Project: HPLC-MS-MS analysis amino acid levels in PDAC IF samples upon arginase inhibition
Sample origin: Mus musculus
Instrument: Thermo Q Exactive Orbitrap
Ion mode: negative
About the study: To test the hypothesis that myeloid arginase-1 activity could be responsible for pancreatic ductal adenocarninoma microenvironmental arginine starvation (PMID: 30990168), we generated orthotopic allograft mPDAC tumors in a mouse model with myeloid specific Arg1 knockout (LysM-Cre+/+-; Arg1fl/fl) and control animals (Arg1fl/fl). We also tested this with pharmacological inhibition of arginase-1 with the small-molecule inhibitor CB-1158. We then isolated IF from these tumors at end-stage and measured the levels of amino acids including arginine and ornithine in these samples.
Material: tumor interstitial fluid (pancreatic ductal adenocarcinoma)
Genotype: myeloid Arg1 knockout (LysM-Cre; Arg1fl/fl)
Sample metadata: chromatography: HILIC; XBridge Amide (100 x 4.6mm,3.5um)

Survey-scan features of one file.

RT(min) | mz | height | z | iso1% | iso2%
10.45 | 132.9531 | 1.2e5 | - | - | -
10.45 | 237.9887 | 8.7e4 | - | - | -
10.45 | 99.0086 | 8.5e4 | - | - | -
10.45 | 167.8776 | 8.4e4 | - | - | -
10.45 | 232.9245 | 5.2e4 | - | - | -
10.45 | 212.9266 | 5.2e4 | - | - | -
10.45 | 89.0349 | 5.1e4 | - | - | -
10.45 | 198.9905 | 3.8e4 | - | - | -
10.45 | 158.9392 | 2.9e4 | - | - | -
10.45 | 236.9528 | 1.7e4 | - | - | -
10.45 | 131.0846 | 1.4e4 | - | - | -
10.47 | 160.9115 | 2.2e5 | - | - | -
10.47 | 324.0832 | 8.6e4 | - | - | -
10.47 | 169.8776 | 7.4e4 | - | - | -
10.47 | 124.9994 | 4.9e4 | - | - | -
10.47 | 171.8744 | 2.3e4 | - | - | -
10.47 | 109.0043 | 2.1e4 | - | - | -
10.47 | 157.0617 | 2.0e4 | - | - | -
10.49 | 114.9363 | 5.7e4 | - | - | -
10.49 | 165.0669 | 1.3e4 | - | - | -
10.52 | 197.9703 | 3.9e4 | - | - | -
10.52 | 199.9675 | 1.6e4 | - | - | -
10.52 | 422.0606 | 1.5e4 | - | - | -
10.54 | 89.0474 | 8.3e4 | - | - | -
10.54 | 200.0199 | 1.6e4 | - | - | -
10.54 | 61.9895 | 1.3e4 | - | - | -
10.57 | 133.0559 | 1.5e4 | - | - | -
10.59 | 213.9443 | 1.8e4 | - | - | -
10.59 | 257.0155 | 1.7e4 | - | - | -
10.59 | 78.9191 | 1.7e4 | - | - | -
10.59 | 362.0390 | 1.4e4 | - | - | -
10.59 | 184.9857 | 1.4e4 | - | - | -
10.59 | 145.0980 | 1.3e4 | - | - | -
10.62 | 243.0831 | 1.1e5 | - | - | -
10.62 | 125.9003 | 4.8e4 | - | - | -
10.62 | 133.0196 | 4.0e4 | - | - | -
10.62 | 157.1234 | 2.5e4 | - | - | -
10.62 | 217.9891 | 2.3e4 | - | - | -
10.62 | 185.1184 | 1.8e4 | - | - | -
10.62 | 140.0175 | 1.8e4 | - | - | -
10.62 | 281.0310 | 1.5e4 | - | - | -
10.64 | 142.9986 | 2.2e5 | - | - | -
10.64 | 173.0092 | 1.7e5 | - | - | -
10.64 | 210.9829 | 1.0e5 | - | - | -
10.64 | 165.0405 | 6.5e4 | - | - | -
10.64 | 89.0343 | 5.1e4 | - | - | -
10.64 | 60.0197 | 2.8e4 | - | - | -
10.64 | 140.9865 | 2.5e4 | - | - | -
10.64 | 88.9373 | 2.4e4 | - | - | -
10.64 | 229.0117 | 2.3e4 | - | - | -
10.64 | 146.0249 | 1.8e4 | - | - | -
10.64 | 162.0490 | 1.7e4 | - | - | -
10.64 | 323.0289 | 1.7e4 | - | - | -
10.64 | 398.0318 | 1.7e4 | - | - | -
10.64 | 97.9732 | 1.6e4 | - | - | -
10.64 | 130.9988 | 1.4e4 | - | - | -
10.67 | 208.9858 | 2.8e5 | - | - | -
10.67 | 133.0090 | 3.9e4 | - | - | -
10.67 | 178.8400 | 1.9e4 | - | - | -
10.67 | 346.0559 | 1.8e4 | - | - | -
10.67 | 418.0178 | 1.6e4 | - | - | -
10.67 | 132.9729 | 1.5e4 | - | - | -
10.67 | 133.0321 | 1.4e4 | - | - | -
10.69 | 122.9854 | 4.4e4 | - | - | -
10.69 | 122.0247 | 4.2e4 | - | - | -
10.69 | 340.0573 | 4.2e4 | - | - | -
10.69 | 125.9002 | 3.7e4 | - | - | -
10.69 | 169.0466 | 3.5e4 | - | - | -
10.69 | 244.0841 | 2.3e4 | - | - | -
10.69 | 241.2173 | 2.1e4 | - | - | -
10.69 | 233.1546 | 1.6e4 | - | - | -
10.69 | 236.9161 | 1.5e4 | - | - | -
10.69 | 168.9908 | 1.5e4 | - | - | -
10.72 | 280.0359 | 2.8e4 | - | - | -
10.72 | 96.9727 | 1.7e4 | - | - | -
10.72 | 96.9221 | 1.4e4 | - | - | -
10.75 | 78.9593 | 2.8e5 | - | - | -
10.75 | 323.0782 | 3.1e4 | - | - | -
10.75 | 223.9967 | 3.0e4 | - | - | -
10.77 | 154.9282 | 3.2e4 | - | - | -
10.80 | 89.0151 | 5.3e4 | - | - | -
10.80 | 119.0315 | 2.0e4 | - | - | -
10.80 | 121.0137 | 1.9e4 | - | - | -
10.80 | 148.0334 | 1.8e4 | - | - | -
10.80 | 123.0271 | 1.4e4 | - | - | -
10.82 | 88.9360 | 3.3e4 | - | - | -
10.82 | 133.0210 | 1.5e4 | - | - | -
10.82 | 144.0018 | 1.4e4 | - | - | -
10.85 | 78.9593 | 2.9e5 | - | - | -
10.85 | 218.0355 | 7.9e4 | - | - | -
10.85 | 89.0480 | 7.2e4 | - | - | -
10.85 | 89.0343 | 5.1e4 | - | - | -
10.85 | 125.9001 | 4.5e4 | - | - | -
10.85 | 227.9997 | 4.0e4 | - | - | -
10.85 | 133.0186 | 3.4e4 | - | - | -
10.85 | 132.9542 | 3.0e4 | - | - | -
10.85 | 89.4172 | 1.4e4 | - | - | -
10.85 | 89.0800 | 1.4e4 | - | - | -
10.87 | 89.0025 | 8.6e4 | - | - | -
10.87 | 104.0353 | 6.6e4 | - | - | -
